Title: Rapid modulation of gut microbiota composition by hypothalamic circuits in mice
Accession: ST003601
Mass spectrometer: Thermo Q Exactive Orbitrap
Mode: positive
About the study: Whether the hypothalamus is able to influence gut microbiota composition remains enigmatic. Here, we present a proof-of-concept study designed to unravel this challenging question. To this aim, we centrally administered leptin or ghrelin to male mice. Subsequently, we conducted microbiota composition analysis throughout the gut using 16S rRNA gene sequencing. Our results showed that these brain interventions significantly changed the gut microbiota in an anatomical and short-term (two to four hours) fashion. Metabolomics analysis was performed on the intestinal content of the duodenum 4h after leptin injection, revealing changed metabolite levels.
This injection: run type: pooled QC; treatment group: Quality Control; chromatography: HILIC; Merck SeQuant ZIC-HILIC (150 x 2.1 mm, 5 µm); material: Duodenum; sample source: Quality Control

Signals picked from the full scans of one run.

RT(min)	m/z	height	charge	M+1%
12.75	238.045	1.4e6	-	-
12.75	431.119	1.1e6	-	-
12.75	453.282	8.4e5	1	24
12.75	198.053	5.0e5	-	-
12.75	498.340	4.3e5	1	26
12.75	248.124	2.9e5	-	-
12.75	146.092	2.6e5	-	-
12.75	129.102	2.3e5	-	-
12.75	89.071	1.0e5	-	-
12.75	132.097	1.0e5	-	-
12.75	227.144	9.8e4	-	-
12.75	264.097	8.1e4	-	-
12.75	84.066	7.3e4	-	-
12.75	96.057	6.2e4	-	-
12.75	140.011	5.7e4	-	-
12.80	114.062	5.0e5	-	-
12.80	234.108	3.8e5	-	-
12.80	260.027	3.2e5	-	-
12.80	249.673	2.0e5	-	-
12.80	610.356	1.2e5	-	-
12.80	132.097	1.2e5	-	-
12.80	90.052	1.1e5	-	-
12.80	278.135	8.3e4	-	-
12.80	470.334	8.0e4	-	-
12.80	133.099	6.3e4	-	-
12.80	305.145	5.2e4	-	-
12.80	99.055	4.3e4	-	-
12.80	242.150	3.9e4	-	-
12.80	400.321	3.7e4	-	-
12.80	228.134	3.3e4	-	-
12.86	123.055	8.9e5	-	-
12.86	522.203	5.7e5	1	19
12.86	148.097	4.2e5	-	-
12.86	276.119	2.8e5	-	-
12.86	113.107	1.8e5	-	-
12.86	81.034	5.8e4	-	-
12.86	386.185	5.0e4	-	-
12.86	133.075	4.1e4	-	-
12.86	86.024	4.1e4	-	-
12.86	190.118	4.0e4	-	-
12.86	132.142	3.6e4	-	-
12.86	388.305	3.1e4	-	-
12.91	141.113	1.0e6	-	-
12.91	227.125	8.8e5	1	9
12.91	177.087	5.6e5	-	-
12.91	527.158	2.4e5	-	-
12.91	759.571	5.6e4	-	-
12.91	415.291	5.2e4	-	-
12.91	95.056	4.8e4	-	-
12.91	137.071	4.7e4	-	-
12.91	634.539	4.2e4	-	-
12.91	141.958	4.2e4	-	-
12.91	226.012	4.1e4	-	-
12.91	156.066	3.6e4	-	-
12.91	396.310	3.4e4	-	-
12.91	406.295	3.3e4	-	-
12.91	127.058	3.0e4	-	-
12.91	63.064	2.7e4	-	-
12.96	218.113	9.6e5	-	-
12.96	207.098	7.2e5	-	-
12.96	373.281	2.1e5	-	-
12.96	252.144	1.4e5	-	-
12.96	114.073	1.4e5	-	-
12.96	114.100	1.4e5	-	-
12.96	97.076	8.5e4	-	-
12.96	188.139	5.3e4	-	-
12.96	238.099	4.6e4	-	-
12.96	271.074	4.2e4	-	-
12.96	223.988	3.8e4	-	-
12.96	157.108	3.3e4	-	-
12.96	189.102	3.0e4	-	-
12.96	68.045	2.7e4	-	-
13.02	169.097	7.2e5	1	9
13.02	266.160	5.3e5	-	-
13.02	700.460	3.5e5	-	-
13.02	350.734	2.8e5	-	-
13.02	358.208	2.5e5	-	-
13.02	240.095	2.4e5	-	-
13.02	343.209	1.6e5	-	-
13.02	151.087	7.8e4	-	-
13.02	234.956	5.4e4	-	-
13.07	133.061	7.1e5	-	-
13.07	517.775	1.4e5	-	-
13.07	262.907	8.0e4	-	-
13.07	240.925	7.5e4	-	-
13.07	415.193	6.2e4	-	-
13.07	283.103	3.5e4	-	-
13.12	141.113	9.9e5	-	-
13.12	88.112	3.4e5	-	-
13.12	142.948	3.2e5	-	-
13.12	439.266	2.2e5	1	22
13.12	152.071	2.1e5	-	-
13.12	235.092	1.5e5	-	-
13.12	110.059	1.1e5	-	-
13.12	786.599	6.4e4	-	-
13.12	183.975	6.0e4	-	-
13.12	164.930	6.0e4	-	-
13.12	145.985	5.5e4	-	-
13.12	186.981	4.5e4	-	-
13.12	186.087	4.1e4	-	-
13.12	123.941	3.2e4	-	-
13.12	174.128	3.1e4	-	-
13.12	377.299	2.8e4	-	-
13.18	204.098	2.8e5	-	-
13.18	430.302	1.1e5	-	-
13.18	282.119	8.4e4	-	-
13.18	387.271	8.3e4	-	-
13.18	158.964	6.3e4	-	-
13.18	148.994	6.1e4	-	-
13.18	158.922	5.7e4	-	-
13.18	138.995	4.7e4	-	-
13.18	142.097	3.3e4	-	-
13.18	144.138	3.1e4	-	-
13.23	248.124	4.1e5	-	-
13.23	368.229	7.2e4	-	-
13.23	374.284	5.4e4	-	-
13.23	181.988	5.1e4	-	-
13.23	103.955	5.0e4	-	-
13.23	172.097	4.1e4	-	-
13.23	209.946	3.8e4	-	-
13.23	183.989	3.8e4	-	-
13.23	199.001	3.3e4	-	-
13.28	100.076	1.5e6	-	-
13.28	141.113	8.2e5	-	-
13.28	601.334	7.6e4	-	-
13.28	484.324	7.0e4	-	-
13.28	114.076	4.0e4	-	-
13.34	540.314	1.4e5	-	-
13.34	83.069	3.2e4	-	-
13.39	137.046	1.4e6	-	-
13.39	74.060	1.0e6	-	-
13.39	83.041	1.3e5	-	-
13.39	231.170	1.3e5	-	-
13.39	93.065	6.3e4	-	-
13.44	258.128	1.1e6	-	-
13.44	258.220	9.7e5	-	-
13.44	83.063	6.2e5	-	-
13.44	117.066	3.6e5	-	-
13.44	83.080	2.5e5	-	-
13.44	152.054	1.9e5	-	-
13.44	166.081	1.3e5	-	-
13.44	155.081	9.3e4	-	-
13.44	153.102	6.5e4	-	-
13.44	155.093	5.7e4	-	-
13.44	204.123	4.3e4	-	-
13.50	184.073	1.3e6	-	-
13.50	794.297	9.6e5	-	-
13.50	131.081	8.6e5	-	-
13.50	371.169	4.3e5	-	-
13.50	553.169	4.2e5	-	-
13.50	372.311	2.1e5	-	-
13.50	173.129	1.7e5	-	-
13.50	166.026	1.6e5	-	-
13.50	64.777	1.6e5	-	-
13.50	443.588	1.5e5	-	-
13.50	92.002	1.1e5	-	-
13.50	159.113	9.2e4	-	-
13.50	105.110	8.4e4	-	-
13.50	143.118	8.3e4	-	-
13.50	95.063	8.0e4	-	-
13.50	167.082	7.0e4	-	-
13.50	380.327	6.6e4	-	-
13.50	78.046	6.5e4	-	-
13.50	136.043	6.5e4	-	-
13.50	122.081	5.3e4	-	-
13.50	154.061	4.7e4	-	-
13.55	382.226	5.0e5	-	-
13.55	266.160	4.1e5	-	-
13.55	86.071	3.9e5	-	-
13.55	308.090	3.9e5	-	-
13.55	177.102	3.8e5	-	-
13.55	60.081	3.2e5	-	-
13.55	83.040	2.5e5	-	-
13.55	387.296	2.1e5	-	-
13.55	115.073	9.2e4	-	-
13.55	155.118	7.8e4	-	-
13.55	195.088	7.4e4	-	-
13.55	300.201	7.0e4	-	-
13.55	101.071	6.2e4	-	-
13.55	348.080	4.5e4	-	-
13.60	138.103	4.9e5	-	-
13.60	368.229	2.1e5	-	-
13.60	515.355	1.9e5	-	-
13.65	62.060	1.2e6	-	-
13.65	387.271	4.7e5	-	-
13.65	163.071	2.9e5	-	-
13.65	625.115	1.5e5	-	-
13.65	84.066	8.0e4	-	-
13.65	451.266	5.7e4	-	-
13.65	166.097	4.1e4	-	-
13.65	183.084	3.4e4	-	-
13.71	269.160	1.1e6	-	-
13.71	275.135	7.2e5	-	-
13.71	138.058	1.9e5	-	-
13.71	608.089	1.8e5	-	-
13.71	456.318	1.7e5	-	-
13.71	81.042	1.1e5	-	-
13.71	542.068	1.0e5	-	-
13.71	182.092	7.7e4	-	-
13.71	366.213	3.3e4	-	-
